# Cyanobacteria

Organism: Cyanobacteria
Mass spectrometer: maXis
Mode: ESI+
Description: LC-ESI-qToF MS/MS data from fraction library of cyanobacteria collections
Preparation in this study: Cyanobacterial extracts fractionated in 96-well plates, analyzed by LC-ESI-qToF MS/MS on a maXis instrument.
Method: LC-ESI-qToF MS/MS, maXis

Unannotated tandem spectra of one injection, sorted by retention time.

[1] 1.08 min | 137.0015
<peaks>
Peak: 90.9827, Intensity: 64
Peak: 97.9602, Intensity: 61
Peak: 97.9943, Intensity: 999
Peak: 105.9764, Intensity: 58
Peak: 106.9999, Intensity: 968
Peak: 109.0099, Intensity: 149
Peak: 110.0106, Intensity: 58
Peak: 116.0048, Intensity: 308
Peak: 133.9962, Intensity: 70
Peak: 134.9414, Intensity: 61
</peaks>

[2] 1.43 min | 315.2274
<peaks>
Peak: 101.0032, Intensity: 56
Peak: 162.9738, Intensity: 293
Peak: 200.0072, Intensity: 56
Peak: 239.9857, Intensity: 58
Peak: 240.9843, Intensity: 999
Peak: 244.9816, Intensity: 58
Peak: 267.1814, Intensity: 56
Peak: 311.2614, Intensity: 66
Peak: 313.2079, Intensity: 141
Peak: 315.2245, Intensity: 332
</peaks>

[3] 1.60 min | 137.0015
<peaks>
Peak: 90.9836, Intensity: 105
Peak: 91.0026, Intensity: 72
Peak: 95.0237, Intensity: 77
Peak: 97.9943, Intensity: 487
Peak: 98.9919, Intensity: 113
Peak: 99.9871, Intensity: 74
Peak: 106.9984, Intensity: 999
Peak: 110.9959, Intensity: 66
Peak: 116.0044, Intensity: 412
Peak: 135.0903, Intensity: 72
</peaks>

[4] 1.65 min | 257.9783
<peaks>
Peak: 103.0779, Intensity: 98
Peak: 134.9565, Intensity: 664
Peak: 162.9726, Intensity: 139
Peak: 178.9452, Intensity: 999
Peak: 179.9633, Intensity: 382
Peak: 181.0814, Intensity: 150
Peak: 196.9567, Intensity: 155
Peak: 215.2030, Intensity: 95
Peak: 236.1502, Intensity: 88
Peak: 256.2596, Intensity: 98
</peaks>

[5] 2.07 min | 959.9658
<peaks>
Peak: 242.1120, Intensity: 71
Peak: 457.4193, Intensity: 84
Peak: 703.2358, Intensity: 65
Peak: 749.2867, Intensity: 70
Peak: 786.7736, Intensity: 71
Peak: 801.1241, Intensity: 68
Peak: 858.9655, Intensity: 70
Peak: 861.2828, Intensity: 79
Peak: 957.9891, Intensity: 135
Peak: 959.9602, Intensity: 999
</peaks>

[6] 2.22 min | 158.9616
<peaks>
Peak: 97.9942, Intensity: 779
Peak: 98.9910, Intensity: 315
Peak: 106.9994, Intensity: 999
Peak: 107.9962, Intensity: 122
Peak: 116.0035, Intensity: 396
Peak: 116.9770, Intensity: 175
Peak: 117.0036, Intensity: 91
Peak: 137.0007, Intensity: 381
Peak: 138.0000, Intensity: 96
Peak: 146.0063, Intensity: 452
</peaks>

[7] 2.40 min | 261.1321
<peaks>
Peak: 115.0180, Intensity: 129
Peak: 134.9575, Intensity: 122
Peak: 143.0325, Intensity: 266
Peak: 162.9723, Intensity: 165
Peak: 171.0657, Intensity: 167
Peak: 178.9482, Intensity: 171
Peak: 183.9561, Intensity: 152
Peak: 184.0276, Intensity: 120
Peak: 201.1294, Intensity: 112
Peak: 261.1308, Intensity: 999
</peaks>

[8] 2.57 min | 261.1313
<peaks>
Peak: 97.0284, Intensity: 93
Peak: 162.9765, Intensity: 115
Peak: 168.9510, Intensity: 75
Peak: 180.9455, Intensity: 115
Peak: 185.1052, Intensity: 85
Peak: 202.9683, Intensity: 76
Peak: 219.0983, Intensity: 103
Peak: 236.1050, Intensity: 89
Peak: 259.1166, Intensity: 104
Peak: 261.1299, Intensity: 999
</peaks>

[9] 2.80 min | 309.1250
<peaks>
Peak: 140.1404, Intensity: 56
Peak: 169.1242, Intensity: 47
Peak: 214.9892, Intensity: 48
Peak: 230.9601, Intensity: 113
Peak: 237.0988, Intensity: 73
Peak: 263.0815, Intensity: 204
Peak: 264.0878, Intensity: 65
Peak: 307.1555, Intensity: 90
Peak: 307.1937, Intensity: 48
Peak: 309.1239, Intensity: 999
</peaks>

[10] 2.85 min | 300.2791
<peaks>
Peak: 179.9732, Intensity: 65
Peak: 219.1012, Intensity: 84
Peak: 221.1133, Intensity: 67
Peak: 223.9417, Intensity: 97
Peak: 239.1237, Intensity: 75
Peak: 253.1191, Intensity: 59
Peak: 257.2398, Intensity: 70
Peak: 263.7297, Intensity: 64
Peak: 289.1147, Intensity: 58
Peak: 300.2786, Intensity: 999
</peaks>

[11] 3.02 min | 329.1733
<peaks>
Peak: 131.0818, Intensity: 31
Peak: 137.0599, Intensity: 31
Peak: 156.8962, Intensity: 26
Peak: 196.9596, Intensity: 26
Peak: 249.1439, Intensity: 28
Peak: 287.1270, Intensity: 43
Peak: 288.1294, Intensity: 34
Peak: 313.1783, Intensity: 33
Peak: 327.1514, Intensity: 165
Peak: 329.1732, Intensity: 999
</peaks>

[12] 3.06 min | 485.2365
<peaks>
Peak: 143.0866, Intensity: 306
Peak: 163.1167, Intensity: 284
Peak: 189.0220, Intensity: 311
Peak: 189.1369, Intensity: 284
Peak: 243.0418, Intensity: 322
Peak: 264.1195, Intensity: 355
Peak: 412.2794, Intensity: 448
Peak: 451.1876, Intensity: 306
Peak: 459.1618, Intensity: 284
Peak: 485.2370, Intensity: 999
</peaks>

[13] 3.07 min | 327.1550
<peaks>
Peak: 107.0457, Intensity: 95
Peak: 111.1198, Intensity: 115
Peak: 187.0134, Intensity: 99
Peak: 200.0974, Intensity: 103
Peak: 209.0553, Intensity: 99
Peak: 247.1122, Intensity: 103
Peak: 273.1812, Intensity: 117
Peak: 285.2778, Intensity: 221
Peak: 295.1113, Intensity: 101
Peak: 327.1544, Intensity: 999
</peaks>

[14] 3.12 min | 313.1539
<peaks>
Peak: 162.9744, Intensity: 159
Peak: 187.1469, Intensity: 72
Peak: 237.1461, Intensity: 761
Peak: 240.9853, Intensity: 321
Peak: 269.1438, Intensity: 94
Peak: 273.1057, Intensity: 78
Peak: 303.1558, Intensity: 82
Peak: 311.1219, Intensity: 117
Peak: 311.1632, Intensity: 117
Peak: 313.1539, Intensity: 999
</peaks>

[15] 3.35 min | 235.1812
<peaks>
Peak: 93.9405, Intensity: 75
Peak: 105.0697, Intensity: 317
Peak: 122.0962, Intensity: 334
Peak: 146.0468, Intensity: 74
Peak: 159.9700, Intensity: 62
Peak: 164.0586, Intensity: 71
Peak: 177.0655, Intensity: 77
Peak: 196.9931, Intensity: 66
Peak: 233.1573, Intensity: 66
Peak: 235.1800, Intensity: 999
</peaks>

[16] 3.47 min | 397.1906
<peaks>
Peak: 156.9585, Intensity: 59
Peak: 158.9646, Intensity: 59
Peak: 179.1105, Intensity: 64
Peak: 188.9809, Intensity: 73
Peak: 219.9739, Intensity: 68
Peak: 221.1207, Intensity: 59
Peak: 236.1413, Intensity: 63
Peak: 317.1747, Intensity: 148
Peak: 381.2759, Intensity: 59
Peak: 397.1880, Intensity: 999
</peaks>

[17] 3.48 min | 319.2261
<peaks>
Peak: 78.9244, Intensity: 99
Peak: 109.0982, Intensity: 113
Peak: 162.9732, Intensity: 999
Peak: 163.9757, Intensity: 100
Peak: 164.9708, Intensity: 196
Peak: 180.9846, Intensity: 182
Peak: 240.9865, Intensity: 612
Peak: 241.9927, Intensity: 85
Peak: 299.1596, Intensity: 210
Peak: 319.2226, Intensity: 91
</peaks>

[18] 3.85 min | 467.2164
<peaks>
Peak: 137.0988, Intensity: 33
Peak: 212.1305, Intensity: 36
Peak: 214.1768, Intensity: 34
Peak: 234.1102, Intensity: 124
Peak: 235.1089, Intensity: 46
Peak: 251.1493, Intensity: 42
Peak: 301.1180, Intensity: 36
Peak: 388.6759, Intensity: 34
Peak: 389.1665, Intensity: 34
Peak: 467.2137, Intensity: 999
</peaks>

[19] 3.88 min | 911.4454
<peaks>
Peak: 212.1270, Intensity: 74
Peak: 234.1088, Intensity: 373
Peak: 394.2317, Intensity: 70
Peak: 467.2152, Intensity: 999
Peak: 468.2159, Intensity: 284
Peak: 469.2182, Intensity: 78
Peak: 483.1967, Intensity: 112
Peak: 787.4485, Intensity: 76
Peak: 810.1844, Intensity: 73
Peak: 911.4379, Intensity: 95
</peaks>

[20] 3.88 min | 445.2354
<peaks>
Peak: 99.0425, Intensity: 121
Peak: 141.9603, Intensity: 72
Peak: 212.1271, Intensity: 999
Peak: 213.1299, Intensity: 136
Peak: 234.1167, Intensity: 69
Peak: 290.1338, Intensity: 84
Peak: 307.1257, Intensity: 69
Peak: 347.1985, Intensity: 134
Peak: 383.1590, Intensity: 72
Peak: 443.3269, Intensity: 69
</peaks>

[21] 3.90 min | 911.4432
<peaks>
Peak: 212.1265, Intensity: 123
Peak: 234.1084, Intensity: 302
Peak: 235.1186, Intensity: 91
Peak: 359.2313, Intensity: 54
Peak: 377.2411, Intensity: 46
Peak: 411.9039, Intensity: 63
Peak: 467.2132, Intensity: 999
Peak: 468.2128, Intensity: 249
Peak: 469.2192, Intensity: 104
Peak: 761.9459, Intensity: 53
</peaks>

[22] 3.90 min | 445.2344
<peaks>
Peak: 99.0437, Intensity: 232
Peak: 100.0634, Intensity: 79
Peak: 184.1355, Intensity: 179
Peak: 212.1273, Intensity: 999
Peak: 227.0643, Intensity: 79
Peak: 241.1188, Intensity: 76
Peak: 347.1983, Intensity: 156
Peak: 348.2004, Intensity: 119
Peak: 369.1264, Intensity: 90
Peak: 391.3249, Intensity: 93
</peaks>

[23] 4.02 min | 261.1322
<peaks>
Peak: 103.9448, Intensity: 123
Peak: 143.0401, Intensity: 192
Peak: 148.0573, Intensity: 127
Peak: 162.9720, Intensity: 149
Peak: 171.0668, Intensity: 123
Peak: 176.9888, Intensity: 121
Peak: 197.9777, Intensity: 141
Peak: 258.2752, Intensity: 279
Peak: 259.1172, Intensity: 156
Peak: 261.1332, Intensity: 999
</peaks>

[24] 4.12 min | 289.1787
<peaks>
Peak: 121.1020, Intensity: 73
Peak: 144.1019, Intensity: 74
Peak: 171.1178, Intensity: 110
Peak: 179.1666, Intensity: 65
Peak: 256.1011, Intensity: 67
Peak: 271.1625, Intensity: 93
Peak: 273.2183, Intensity: 66
Peak: 287.2394, Intensity: 158
Peak: 287.3053, Intensity: 71
Peak: 289.1777, Intensity: 999
</peaks>

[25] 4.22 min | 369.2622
<peaks>
Peak: 197.1091, Intensity: 80
Peak: 211.1324, Intensity: 79
Peak: 214.9161, Intensity: 126
Peak: 254.1855, Intensity: 140
Peak: 283.1902, Intensity: 93
Peak: 289.1752, Intensity: 268
Peak: 290.1782, Intensity: 205
Peak: 291.1559, Intensity: 324
Peak: 295.1882, Intensity: 325
Peak: 369.2632, Intensity: 999
</peaks>

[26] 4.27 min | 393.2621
<peaks>
Peak: 122.0948, Intensity: 50
Peak: 163.0811, Intensity: 49
Peak: 211.0167, Intensity: 55
Peak: 223.9442, Intensity: 62
Peak: 301.1768, Intensity: 55
Peak: 307.1140, Intensity: 61
Peak: 313.1481, Intensity: 56
Peak: 347.1136, Intensity: 58
Peak: 391.2487, Intensity: 84
Peak: 393.2612, Intensity: 999
</peaks>

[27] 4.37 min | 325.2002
<peaks>
Peak: 133.1016, Intensity: 118
Peak: 150.1009, Intensity: 74
Peak: 162.9694, Intensity: 74
Peak: 221.1522, Intensity: 75
Peak: 251.1162, Intensity: 79
Peak: 285.2774, Intensity: 192
Peak: 302.9030, Intensity: 85
Peak: 323.2112, Intensity: 121
Peak: 323.2179, Intensity: 125
Peak: 325.1989, Intensity: 999
</peaks>

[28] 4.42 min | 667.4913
<peaks>
Peak: 235.0601, Intensity: 109
Peak: 298.2035, Intensity: 97
Peak: 314.1838, Intensity: 108
Peak: 331.1930, Intensity: 74
Peak: 345.2394, Intensity: 999
Peak: 346.2397, Intensity: 283
Peak: 509.1787, Intensity: 72
Peak: 563.3525, Intensity: 81
Peak: 576.7668, Intensity: 74
Peak: 608.1947, Intensity: 82
</peaks>

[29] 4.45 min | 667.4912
<peaks>
Peak: 343.2196, Intensity: 42
Peak: 345.2403, Intensity: 999
Peak: 346.2422, Intensity: 296
Peak: 347.2443, Intensity: 37
Peak: 530.1152, Intensity: 30
Peak: 581.0428, Intensity: 32
Peak: 667.4898, Intensity: 158
</peaks>

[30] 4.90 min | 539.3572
<peaks>
Peak: 155.0697, Intensity: 128
Peak: 193.0844, Intensity: 93
Peak: 229.1410, Intensity: 97
Peak: 325.1614, Intensity: 578
Peak: 326.1652, Intensity: 90
Peak: 336.2409, Intensity: 95
Peak: 494.7715, Intensity: 97
Peak: 498.4913, Intensity: 140
Peak: 499.4841, Intensity: 91
Peak: 539.3574, Intensity: 999
</peaks>

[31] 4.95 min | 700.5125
<peaks>
Peak: 167.0288, Intensity: 86
Peak: 327.2282, Intensity: 327
Peak: 328.2307, Intensity: 168
Peak: 334.2091, Intensity: 78
Peak: 336.2493, Intensity: 999
Peak: 337.2526, Intensity: 357
Peak: 338.2652, Intensity: 142
Peak: 387.2464, Intensity: 175
Peak: 388.2549, Intensity: 118
Peak: 571.1824, Intensity: 101
</peaks>

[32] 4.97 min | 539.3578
<peaks>
Peak: 155.0691, Intensity: 40
Peak: 193.0861, Intensity: 15
Peak: 229.1312, Intensity: 21
Peak: 325.1620, Intensity: 225
Peak: 326.1672, Intensity: 58
Peak: 480.9966, Intensity: 14
Peak: 489.4824, Intensity: 17
Peak: 498.9928, Intensity: 16
Peak: 528.4800, Intensity: 20
Peak: 539.3550, Intensity: 999
</peaks>

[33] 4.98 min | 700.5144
<peaks>
Peak: 66.8891, Intensity: 59
Peak: 162.0938, Intensity: 49
Peak: 236.9799, Intensity: 49
Peak: 327.2269, Intensity: 188
Peak: 336.2503, Intensity: 999
Peak: 337.2536, Intensity: 266
Peak: 356.2047, Intensity: 50
Peak: 356.9149, Intensity: 58
Peak: 387.2501, Intensity: 183
Peak: 478.8447, Intensity: 50
</peaks>

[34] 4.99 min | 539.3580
<peaks>
Peak: 155.0680, Intensity: 34
Peak: 193.0824, Intensity: 18
Peak: 325.1619, Intensity: 189
Peak: 326.1687, Intensity: 37
Peak: 336.2488, Intensity: 15
Peak: 498.4967, Intensity: 12
Peak: 507.4978, Intensity: 11
Peak: 509.9963, Intensity: 20
Peak: 537.3452, Intensity: 15
Peak: 539.3571, Intensity: 999
</peaks>

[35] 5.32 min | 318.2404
<peaks>
Peak: 131.0878, Intensity: 97
Peak: 141.0704, Intensity: 101
Peak: 240.9873, Intensity: 162
Peak: 257.9826, Intensity: 106
Peak: 261.1901, Intensity: 104
Peak: 273.1818, Intensity: 117
Peak: 293.2038, Intensity: 97
Peak: 301.2155, Intensity: 194
Peak: 316.2271, Intensity: 381
Peak: 318.2413, Intensity: 999
</peaks>

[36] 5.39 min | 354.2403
<peaks>
Peak: 107.9712, Intensity: 70
Peak: 259.1329, Intensity: 70
Peak: 279.1893, Intensity: 123
Peak: 294.9369, Intensity: 127
Peak: 313.1930, Intensity: 68
Peak: 318.1825, Intensity: 72
Peak: 323.0826, Intensity: 80
Peak: 339.1942, Intensity: 90
Peak: 351.2842, Intensity: 70
Peak: 354.2401, Intensity: 999
</peaks>

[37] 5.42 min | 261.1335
<peaks>
Peak: 123.1128, Intensity: 76
Peak: 137.1011, Intensity: 78
Peak: 179.9664, Intensity: 110
Peak: 182.0872, Intensity: 80
Peak: 207.1832, Intensity: 109
Peak: 257.1311, Intensity: 106
Peak: 258.2771, Intensity: 249
Peak: 259.1238, Intensity: 165
Peak: 259.2804, Intensity: 208
Peak: 261.1306, Intensity: 999
</peaks>

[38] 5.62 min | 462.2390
<peaks>
Peak: 99.0804, Intensity: 77
Peak: 155.0494, Intensity: 73
Peak: 181.1272, Intensity: 72
Peak: 197.0238, Intensity: 78
Peak: 219.0923, Intensity: 89
Peak: 230.8801, Intensity: 75
Peak: 257.9490, Intensity: 113
Peak: 354.2170, Intensity: 77
Peak: 428.7222, Intensity: 83
Peak: 462.2343, Intensity: 999
</peaks>

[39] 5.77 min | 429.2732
<peaks>
Peak: 97.1012, Intensity: 206
Peak: 143.0865, Intensity: 206
Peak: 264.1872, Intensity: 191
Peak: 272.8753, Intensity: 168
Peak: 313.1753, Intensity: 179
Peak: 343.0944, Intensity: 168
Peak: 365.6534, Intensity: 191
Peak: 398.2489, Intensity: 183
Peak: 411.2899, Intensity: 172
Peak: 429.2723, Intensity: 999
</peaks>

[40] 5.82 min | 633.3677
<peaks>
Peak: 243.2403, Intensity: 79
Peak: 307.1636, Intensity: 77
Peak: 327.6994, Intensity: 85
Peak: 341.0183, Intensity: 85
Peak: 435.1774, Intensity: 145
Peak: 462.3270, Intensity: 89
Peak: 494.3551, Intensity: 82
Peak: 544.3154, Intensity: 177
Peak: 544.3514, Intensity: 82
Peak: 633.3627, Intensity: 999
</peaks>

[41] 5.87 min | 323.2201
<peaks>
Peak: 142.1121, Intensity: 68
Peak: 171.0760, Intensity: 72
Peak: 192.2038, Intensity: 70
Peak: 215.2587, Intensity: 94
Peak: 240.8901, Intensity: 71
Peak: 285.1584, Intensity: 72
Peak: 292.1612, Intensity: 74
Peak: 293.1043, Intensity: 74
Peak: 309.1527, Intensity: 120
Peak: 323.2173, Intensity: 999
</peaks>

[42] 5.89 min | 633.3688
<peaks>
Peak: 346.1153, Intensity: 9
Peak: 391.2438, Intensity: 9
Peak: 419.1754, Intensity: 9
Peak: 435.1620, Intensity: 19
Peak: 436.1725, Intensity: 9
Peak: 436.2343, Intensity: 10
Peak: 544.3190, Intensity: 25
Peak: 545.3176, Intensity: 15
Peak: 546.3141, Intensity: 10
Peak: 633.3656, Intensity: 999
</peaks>

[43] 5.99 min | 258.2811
<peaks>
Peak: 137.1362, Intensity: 68
Peak: 138.0514, Intensity: 75
Peak: 193.2125, Intensity: 81
Peak: 197.0323, Intensity: 71
Peak: 197.9727, Intensity: 78
Peak: 236.9588, Intensity: 80
Peak: 238.1152, Intensity: 73
Peak: 256.2614, Intensity: 112
Peak: 256.2960, Intensity: 134
Peak: 258.2799, Intensity: 999
</peaks>

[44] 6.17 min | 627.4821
<peaks>
Peak: 123.0841, Intensity: 91
Peak: 136.1264, Intensity: 85
Peak: 301.1629, Intensity: 87
Peak: 322.8609, Intensity: 87
Peak: 325.2352, Intensity: 999
Peak: 326.2374, Intensity: 322
Peak: 327.2436, Intensity: 169
Peak: 348.2899, Intensity: 84
Peak: 349.1782, Intensity: 141
Peak: 413.3188, Intensity: 94
</peaks>

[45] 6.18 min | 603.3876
<peaks>
Peak: 179.0679, Intensity: 56
Peak: 301.1410, Intensity: 999
Peak: 302.1428, Intensity: 288
Peak: 303.1487, Intensity: 49
Peak: 325.2389, Intensity: 116
Peak: 326.2396, Intensity: 124
Peak: 327.2457, Intensity: 55
Peak: 342.1699, Intensity: 65
Peak: 490.8437, Intensity: 57
Peak: 601.3617, Intensity: 57
</peaks>

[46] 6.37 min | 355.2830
<peaks>
Peak: 100.0754, Intensity: 42
Peak: 121.0699, Intensity: 44
Peak: 121.1028, Intensity: 38
Peak: 134.9102, Intensity: 38
Peak: 288.9248, Intensity: 95
Peak: 309.0963, Intensity: 35
Peak: 310.2766, Intensity: 35
Peak: 322.1963, Intensity: 36
Peak: 353.2665, Intensity: 626
Peak: 355.2820, Intensity: 999
</peaks>

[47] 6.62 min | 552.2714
<peaks>
Peak: 249.1360, Intensity: 56
Peak: 262.1436, Intensity: 53
Peak: 318.2040, Intensity: 80
Peak: 327.9914, Intensity: 56
Peak: 331.9428, Intensity: 52
Peak: 408.7632, Intensity: 60
Peak: 492.2509, Intensity: 111
Peak: 505.2831, Intensity: 54
Peak: 537.0062, Intensity: 57
Peak: 552.2693, Intensity: 999
</peaks>

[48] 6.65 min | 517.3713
<peaks>
Peak: 121.1007, Intensity: 61
Peak: 160.8271, Intensity: 72
Peak: 172.0670, Intensity: 62
Peak: 186.1248, Intensity: 62
Peak: 356.2844, Intensity: 66
Peak: 436.3013, Intensity: 72
Peak: 447.3073, Intensity: 80
Peak: 480.7902, Intensity: 62
Peak: 482.2751, Intensity: 63
Peak: 517.3699, Intensity: 999
</peaks>

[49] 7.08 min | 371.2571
<peaks>
Peak: 214.9143, Intensity: 80
Peak: 288.9255, Intensity: 47
Peak: 292.9391, Intensity: 46
Peak: 296.0898, Intensity: 56
Peak: 324.8916, Intensity: 47
Peak: 338.3772, Intensity: 50
Peak: 369.2126, Intensity: 59
Peak: 369.2544, Intensity: 89
Peak: 369.2973, Intensity: 355
Peak: 371.2556, Intensity: 999
</peaks>

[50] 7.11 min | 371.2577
<peaks>
Peak: 95.0529, Intensity: 70
Peak: 220.9372, Intensity: 54
Peak: 232.9409, Intensity: 58
Peak: 243.1318, Intensity: 54
Peak: 297.2418, Intensity: 66
Peak: 309.2011, Intensity: 59
Peak: 369.1518, Intensity: 61
Peak: 369.2978, Intensity: 769
Peak: 369.3900, Intensity: 94
Peak: 371.2537, Intensity: 999
</peaks>

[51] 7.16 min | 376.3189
<peaks>
Peak: 118.0019, Intensity: 55
Peak: 135.0790, Intensity: 50
Peak: 151.0969, Intensity: 63
Peak: 183.2118, Intensity: 51
Peak: 195.1236, Intensity: 294
Peak: 267.1071, Intensity: 56
Peak: 293.2137, Intensity: 56
Peak: 332.9266, Intensity: 52
Peak: 333.2426, Intensity: 50
Peak: 376.3203, Intensity: 999
</peaks>

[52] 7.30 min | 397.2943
<peaks>
Peak: 138.0934, Intensity: 302
Peak: 174.1117, Intensity: 321
Peak: 183.0639, Intensity: 617
Peak: 231.1341, Intensity: 321
Peak: 278.9450, Intensity: 296
Peak: 287.3271, Intensity: 327
Peak: 293.1964, Intensity: 302
Peak: 295.1456, Intensity: 370
Peak: 338.2384, Intensity: 401
Peak: 397.2899, Intensity: 999
</peaks>

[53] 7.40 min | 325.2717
<peaks>
Peak: 95.0918, Intensity: 104
Peak: 158.8819, Intensity: 81
Peak: 217.1964, Intensity: 78
Peak: 255.9488, Intensity: 78
Peak: 270.0654, Intensity: 78
Peak: 285.2814, Intensity: 89
Peak: 296.0251, Intensity: 86
Peak: 305.2472, Intensity: 84
Peak: 323.1814, Intensity: 98
Peak: 325.2725, Intensity: 999
</peaks>

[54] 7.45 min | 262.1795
<peaks>
Peak: 75.9143, Intensity: 65
Peak: 121.1007, Intensity: 72
Peak: 131.0044, Intensity: 64
Peak: 133.9848, Intensity: 64
Peak: 137.1386, Intensity: 64
Peak: 149.0105, Intensity: 67
Peak: 195.1372, Intensity: 74
Peak: 211.9923, Intensity: 67
Peak: 219.9476, Intensity: 112
Peak: 262.1776, Intensity: 999
</peaks>

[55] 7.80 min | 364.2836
<peaks>
Peak: 140.1404, Intensity: 73
Peak: 142.9391, Intensity: 75
Peak: 158.9668, Intensity: 131
Peak: 226.9484, Intensity: 86
Peak: 244.2068, Intensity: 72
Peak: 279.8599, Intensity: 66
Peak: 286.3073, Intensity: 168
Peak: 300.9489, Intensity: 85
Peak: 362.1943, Intensity: 81
Peak: 364.2816, Intensity: 999
</peaks>

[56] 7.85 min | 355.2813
<peaks>
Peak: 114.0914, Intensity: 100
Peak: 233.1449, Intensity: 86
Peak: 288.9213, Intensity: 116
Peak: 296.2890, Intensity: 88
Peak: 314.2934, Intensity: 117
Peak: 317.2216, Intensity: 107
Peak: 338.3376, Intensity: 135
Peak: 353.1245, Intensity: 91
Peak: 353.2655, Intensity: 358
Peak: 355.2812, Intensity: 999
</peaks>

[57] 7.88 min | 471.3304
<peaks>
Peak: 140.0674, Intensity: 185
Peak: 293.1932, Intensity: 126
Peak: 337.2730, Intensity: 152
Peak: 382.1589, Intensity: 104
Peak: 415.2515, Intensity: 111
Peak: 454.0163, Intensity: 102
Peak: 469.2928, Intensity: 999
Peak: 469.3513, Intensity: 167
Peak: 469.3900, Intensity: 135
Peak: 471.3266, Intensity: 970
</peaks>

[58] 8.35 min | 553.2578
<peaks>
Peak: 133.0628, Intensity: 50
Peak: 222.1401, Intensity: 52
Peak: 285.2965, Intensity: 54
Peak: 349.8705, Intensity: 52
Peak: 430.9215, Intensity: 54
Peak: 473.0143, Intensity: 58
Peak: 491.3247, Intensity: 55
Peak: 528.9796, Intensity: 52
Peak: 551.3559, Intensity: 194
Peak: 553.2563, Intensity: 999
</peaks>

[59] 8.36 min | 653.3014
<peaks>
Peak: 311.2485, Intensity: 77
Peak: 431.1529, Intensity: 82
Peak: 465.2249, Intensity: 75
Peak: 553.3310, Intensity: 90
Peak: 575.2472, Intensity: 94
Peak: 604.2549, Intensity: 120
Peak: 636.2826, Intensity: 90
Peak: 637.2883, Intensity: 79
Peak: 651.4797, Intensity: 999
Peak: 653.2991, Intensity: 258
</peaks>

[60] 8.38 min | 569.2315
<peaks>
Peak: 226.9539, Intensity: 207
Peak: 261.1459, Intensity: 84
Peak: 288.9218, Intensity: 73
Peak: 317.1506, Intensity: 93
Peak: 362.9379, Intensity: 120
Peak: 430.9299, Intensity: 71
Peak: 448.3768, Intensity: 78
Peak: 522.2450, Intensity: 78
Peak: 526.9402, Intensity: 79
Peak: 569.2290, Intensity: 999
</peaks>
